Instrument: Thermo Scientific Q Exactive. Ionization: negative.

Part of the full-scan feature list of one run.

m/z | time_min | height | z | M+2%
141.072 | 5.87 | 4.2e5 | - | -
727.018 | 5.88 | 6.0e5 | - | -
223.020 | 5.89 | 1.7e8 | - | -
305.192 | 5.89 | 1.6e6 | 1 | -
387.267 | 5.89 | 1.2e6 | 1 | -
469.350 | 5.89 | 6.0e5 | - | -
308.031 | 5.89 | 4.6e5 | - | -
141.017 | 5.90 | 8.8e8 | 1 | 1
768.521 | 5.91 | 3.7e5 | - | -
809.021 | 5.92 | 7.4e5 | 1 | -
142.075 | 5.92 | 3.6e5 | - | -
140.963 | 5.93 | 1.1e7 | - | -
127.997 | 5.93 | 1.5e6 | - | -
850.022 | 5.93 | 6.5e5 | - | -
821.002 | 5.94 | 8.8e5 | 1 | -
446.063 | 5.94 | 7.4e5 | - | -
141.071 | 5.95 | 8.2e6 | - | -
656.996 | 5.97 | 1.2e6 | - | -
143.991 | 5.97 | 1.1e6 | - | -
738.999 | 5.97 | 1.1e6 | - | -
492.990 | 5.97 | 7.0e5 | - | -
528.066 | 5.97 | 4.4e5 | - | -
509.021 | 5.98 | 8.1e5 | - | -
282.057 | 5.98 | 7.9e5 | - | -
141.070 | 6.00 | 9.5e6 | 1 | -
200.054 | 6.01 | 4.3e6 | - | -
427.018 | 6.01 | 1.6e6 | - | -
222.914 | 6.01 | 1.1e6 | - | -
304.854 | 6.01 | 1.1e6 | - | -
223.128 | 6.01 | 8.9e5 | - | -
305.196 | 6.01 | 8.7e5 | - | -
364.060 | 6.01 | 8.5e5 | 1 | -
386.785 | 6.01 | 6.4e5 | - | -
99.006 | 6.01 | 5.4e5 | - | -
140.963 | 6.02 | 9.1e6 | 1 | -
345.015 | 6.02 | 2.7e6 | 1 | -
985.007 | 6.02 | 5.1e5 | - | -
410.987 | 6.03 | 7.3e5 | - | -
141.071 | 6.05 | 8.1e6 | - | -
140.964 | 6.05 | 7.2e6 | - | -
263.012 | 6.05 | 1.8e6 | 1 | -
99.006 | 6.05 | 6.8e5 | - | -
138.988 | 6.05 | 6.4e5 | - | -
115.040 | 6.05 | 6.1e5 | - | -
74.024 | 6.05 | 5.2e5 | - | -
381.009 | 6.05 | 3.7e5 | - | -
245.043 | 6.06 | 4.5e5 | - | -
141.070 | 6.07 | 7.1e6 | - | -
75.008 | 6.07 | 8.3e5 | - | -
83.025 | 6.07 | 7.8e5 | - | -
89.024 | 6.07 | 6.1e5 | - | -
181.009 | 6.08 | 9.2e5 | - | -
99.006 | 6.09 | 8.2e5 | - | -
141.071 | 6.10 | 6.2e6 | - | -
115.040 | 6.10 | 7.7e5 | - | -
105.989 | 6.10 | 6.4e5 | - | -
299.006 | 6.10 | 5.3e5 | - | -
320.034 | 6.10 | 4.2e5 | - | -
402.037 | 6.11 | 4.1e5 | - | -
89.024 | 6.12 | 6.7e5 | - | -
119.017 | 6.14 | 2.4e6 | 1 | 3
113.061 | 6.14 | 4.9e5 | - | -
390.000 | 6.14 | 4.7e5 | - | -
140.963 | 6.15 | 4.7e6 | - | -
118.051 | 6.15 | 2.9e6 | 1 | -
179.038 | 6.15 | 1.4e6 | 1 | -
156.028 | 6.15 | 1.4e6 | - | -
143.991 | 6.16 | 3.7e6 | 1 | -
203.028 | 6.16 | 1.1e6 | - | -
227.065 | 6.16 | 4.0e5 | - | -
155.071 | 6.17 | 3.9e5 | 1 | -
279.092 | 6.18 | 8.0e5 | 1 | -
126.905 | 6.20 | 1.3e6 | - | -
147.946 | 6.20 | 1.1e6 | 1 | 46
146.966 | 6.22 | 6.2e6 | - | -
156.991 | 6.22 | 1.8e6 | - | -
125.899 | 6.22 | 8.0e5 | - | -
74.024 | 6.23 | 1.2e6 | 1 | -
140.963 | 6.25 | 1.8e6 | - | -
141.071 | 6.28 | 1.4e6 | 1 | -
114.936 | 6.28 | 1.3e6 | - | -
105.017 | 6.28 | 7.2e5 | - | -
85.999 | 6.29 | 9.7e5 | - | -
114.936 | 6.33 | 1.4e6 | - | -
201.025 | 6.33 | 9.8e5 | - | -
116.935 | 6.34 | 7.1e5 | - | -
129.056 | 6.34 | 5.1e5 | - | -
87.009 | 6.35 | 4.7e5 | - | -
133.014 | 6.37 | 5.7e6 | - | -
141.071 | 6.37 | 7.8e5 | - | -
145.062 | 6.39 | 1.6e6 | - | -
141.071 | 6.39 | 9.9e5 | - | -
146.046 | 6.40 | 5.6e5 | - | -
195.051 | 6.41 | 4.3e6 | 1 | 1
134.018 | 6.41 | 4.5e5 | 1 | -
171.958 | 6.42 | 7.9e5 | 1 | 42
140.963 | 6.43 | 8.3e5 | - | -
145.050 | 6.43 | 4.8e5 | - | -
127.897 | 6.44 | 1.6e6 | - | -
146.908 | 6.44 | 1.1e6 | - | -
98.025 | 6.44 | 4.8e5 | 1 | -
128.035 | 6.44 | 3.8e5 | 1 | -
217.003 | 6.45 | 3.3e6 | 1 | -
148.906 | 6.45 | 4.7e5 | - | -
119.035 | 6.46 | 5.8e5 | 1 | -
186.038 | 6.46 | 4.1e5 | 1 | -
123.902 | 6.47 | 1.1e7 | - | -
125.900 | 6.47 | 8.5e6 | - | -
141.071 | 6.47 | 7.9e5 | - | -
155.874 | 6.48 | 4.8e5 | - | -
104.035 | 6.49 | 3.4e6 | - | -
223.798 | 6.51 | 3.9e5 | - | -
141.071 | 6.52 | 5.1e5 | - | -
306.076 | 6.55 | 3.3e6 | 1 | 4
140.963 | 6.55 | 4.2e5 | - | -
145.014 | 6.58 | 8.7e5 | 1 | -
101.024 | 6.59 | 3.9e5 | 1 | -
141.071 | 6.62 | 4.0e5 | - | -
115.004 | 6.73 | 2.3e6 | 1 | 7
141.070 | 6.74 | 4.1e5 | - | -
165.019 | 6.75 | 3.7e5 | - | -
140.963 | 6.76 | 4.2e5 | - | -
316.116 | 6.77 | 1.1e6 | 1 | 2
242.080 | 6.80 | 4.5e5 | 1 | -
131.083 | 6.84 | 1.2e6 | 1 | -
174.088 | 6.84 | 9.1e5 | 1 | -
141.071 | 6.88 | 3.7e5 | - | -
140.964 | 6.90 | 3.7e5 | - | -
251.071 | 6.91 | 1.8e6 | 1 | 4
140.963 | 6.96 | 3.7e5 | - | -
141.070 | 6.97 | 3.8e5 | - | -
141.071 | 7.04 | 3.8e5 | - | -
214.049 | 7.06 | 1.7e6 | 1 | 1
126.905 | 7.06 | 6.0e5 | - | -
188.056 | 7.07 | 3.2e6 | 1 | 1
140.963 | 7.08 | 3.7e5 | - | -
132.868 | 7.12 | 1.4e6 | - | -
134.865 | 7.12 | 9.8e5 | - | -
401.130 | 7.16 | 9.0e5 | 1 | -
73.029 | 7.19 | 8.2e5 | 1 | -
239.077 | 7.19 | 4.1e5 | 1 | -
117.019 | 7.20 | 6.2e6 | 1 | 8
141.071 | 7.20 | 3.6e5 | - | -
179.056 | 7.21 | 6.7e5 | 1 | -
103.004 | 7.40 | 5.7e5 | - | -
96.960 | 7.44 | 2.4e6 | - | -
146.046 | 7.48 | 1.8e6 | 1 | 6
114.936 | 7.49 | 6.3e5 | - | -
98.025 | 7.51 | 5.7e5 | 1 | -
133.063 | 7.61 | 3.9e5 | 1 | 6
306.076 | 7.63 | 9.3e6 | 1 | 5
328.058 | 7.63 | 8.5e5 | 1 | 4
133.014 | 7.64 | 3.1e7 | 1 | 6
115.004 | 7.64 | 1.8e6 | 1 | 6
136.024 | 7.64 | 1.5e6 | 1 | -
132.965 | 7.70 | 3.8e5 | - | -
132.030 | 7.76 | 4.9e5 | 1 | -
114.936 | 7.77 | 6.2e5 | 1 | -
132.868 | 8.06 | 5.9e5 | - | -
83.025 | 8.26 | 3.5e6 | 1 | -
154.062 | 8.29 | 4.6e5 | - | -
140.963 | 8.33 | 3.6e5 | 1 | -
147.946 | 8.36 | 5.4e5 | - | -
96.960 | 8.40 | 8.2e6 | - | -
110.985 | 8.41 | 7.5e5 | - | -
98.956 | 8.41 | 3.8e5 | - | -
78.959 | 8.42 | 6.3e5 | - | -
346.056 | 8.55 | 7.7e5 | 1 | -
382.550 | 8.60 | 7.1e5 | 2 | -
174.016 | 8.61 | 6.2e5 | - | -
126.905 | 8.64 | 5.8e5 | - | -
126.905 | 8.72 | 5.6e5 | - | -
333.059 | 8.72 | 5.3e5 | 1 | -
662.102 | 8.73 | 8.9e5 | 1 | 4
99.926 | 8.84 | 5.4e5 | - | -
158.939 | 8.85 | 7.7e5 | 1 | 58
116.929 | 8.87 | 1.7e6 | - | -
143.915 | 8.88 | 3.7e5 | - | -
173.009 | 8.91 | 4.0e5 | 1 | 13
125.900 | 8.95 | 4.6e5 | - | -
147.030 | 9.18 | 8.7e5 | 1 | -
426.022 | 9.19 | 2.0e6 | 1 | 2
194.906 | 9.20 | 5.3e5 | - | -
94.981 | 9.24 | 9.2e5 | - | -
134.047 | 9.25 | 4.6e5 | - | -
194.030 | 9.27 | 4.7e5 | 1 | 13
191.020 | 9.28 | 8.7e6 | 1 | 14
111.009 | 9.28 | 6.9e5 | 1 | 11
169.985 | 9.28 | 6.0e5 | - | -
166.975 | 9.28 | 4.3e5 | 1 | 9
294.993 | 9.28 | 4.0e5 | - | -
96.960 | 9.29 | 2.0e6 | - | -
252.486 | 9.29 | 4.7e5 | - | -
196.976 | 9.31 | 6.0e5 | 1 | 3
96.961 | 9.32 | 4.1e6 | - | -
176.926 | 9.32 | 1.9e6 | - | -
88.988 | 9.33 | 1.2e6 | 1 | -
96.961 | 9.35 | 4.3e6 | - | -
111.009 | 9.35 | 4.1e5 | - | -
96.939 | 9.36 | 1.9e6 | - | -
